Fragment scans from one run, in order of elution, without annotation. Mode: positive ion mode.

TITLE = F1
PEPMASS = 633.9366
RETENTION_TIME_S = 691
|| Mass || Abundance ||
|| 133.0865 || 10 ||
|| 177.1100 || 7 ||
|| 199.0961 || 5 ||
|| 213.1112 || 6 ||
|| 227.2340 || 6 ||
|| 303.1691 || 5 ||
|| 633.9359 || 100 ||
END

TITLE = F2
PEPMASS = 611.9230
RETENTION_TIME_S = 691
|| Mass || Abundance ||
|| 205.1350 || 5 ||
|| 317.1833 || 5 ||
|| 361.2189 || 5 ||
|| 375.2220 || 5 ||
|| 389.2409 || 6 ||
|| 610.0672 || 14 ||
|| 610.4043 || 11 ||
|| 611.9227 || 100 ||
END

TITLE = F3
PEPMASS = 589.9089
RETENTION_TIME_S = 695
|| Mass || Abundance ||
|| 589.4072 || 100 ||
|| 589.9079 || 64 ||
END

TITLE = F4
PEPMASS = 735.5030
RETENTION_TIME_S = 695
|| Mass || Abundance ||
|| 133.0859 || 6 ||
|| 177.1089 || 8 ||
|| 271.2052 || 6 ||
|| 361.2210 || 5 ||
|| 655.4402 || 5 ||
|| 735.5016 || 100 ||
END

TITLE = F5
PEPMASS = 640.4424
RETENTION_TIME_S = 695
|| Mass || Abundance ||
|| 133.0869 || 8 ||
|| 173.0981 || 5 ||
|| 317.1832 || 4 ||
|| 329.1871 || 6 ||
|| 361.2138 || 5 ||
|| 449.2762 || 5 ||
|| 549.3193 || 4 ||
|| 640.4426 || 100 ||
END

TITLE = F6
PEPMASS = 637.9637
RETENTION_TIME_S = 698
|| Mass || Abundance ||
|| 133.0837 || 82 ||
|| 147.1035 || 65 ||
|| 177.1125 || 76 ||
|| 191.1269 || 100 ||
|| 227.2354 || 74 ||
|| 285.2764 || 91 ||
|| 303.1781 || 66 ||
|| 315.2865 || 57 ||
|| 317.1902 || 60 ||
|| 373.3240 || 84 ||
|| 375.2380 || 89 ||
|| 461.2609 || 82 ||
|| 475.2864 || 70 ||
|| 635.4375 || 66 ||
END

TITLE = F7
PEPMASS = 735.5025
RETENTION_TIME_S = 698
|| Mass || Abundance ||
|| 133.0899 || 6 ||
|| 147.1046 || 6 ||
|| 285.2814 || 6 ||
|| 735.5036 || 100 ||
END

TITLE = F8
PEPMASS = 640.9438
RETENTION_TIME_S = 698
|| Mass || Abundance ||
|| 133.0894 || 8 ||
|| 213.1118 || 4 ||
|| 271.2648 || 5 ||
|| 329.3040 || 5 ||
|| 361.2172 || 5 ||
|| 387.2302 || 4 ||
|| 405.2427 || 4 ||
|| 519.3143 || 4 ||
|| 639.4210 || 12 ||
|| 640.9445 || 100 ||
END

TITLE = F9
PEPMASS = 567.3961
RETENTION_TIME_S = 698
|| Mass || Abundance ||
|| 567.3981 || 100 ||
END

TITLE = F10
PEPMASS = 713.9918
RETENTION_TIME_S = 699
|| Mass || Abundance ||
|| 271.2626 || 8 ||
|| 658.7587 || 7 ||
|| 713.9928 || 100 ||
END

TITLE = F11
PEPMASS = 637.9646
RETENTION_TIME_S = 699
|| Mass || Abundance ||
|| 103.0770 || 36 ||
|| 117.0882 || 29 ||
|| 133.0853 || 100 ||
|| 147.1023 || 28 ||
|| 177.1132 || 25 ||
|| 191.1250 || 37 ||
|| 303.1740 || 37 ||
|| 317.1960 || 38 ||
|| 329.2964 || 35 ||
|| 405.2362 || 25 ||
|| 533.3321 || 28 ||
|| 583.8766 || 27 ||
|| 635.4155 || 27 ||
END

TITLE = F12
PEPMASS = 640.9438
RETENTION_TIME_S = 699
|| Mass || Abundance ||
|| 133.0874 || 4 ||
|| 147.1017 || 7 ||
|| 169.1956 || 4 ||
|| 317.1826 || 4 ||
|| 405.2462 || 4 ||
|| 623.3832 || 4 ||
|| 639.4205 || 10 ||
|| 640.9447 || 100 ||
END

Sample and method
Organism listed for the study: Homo sapiens
MS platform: maXis
Health: no asthma
Material: child mattress dust
Title: Mattress Dust
Tags: asthma
Repository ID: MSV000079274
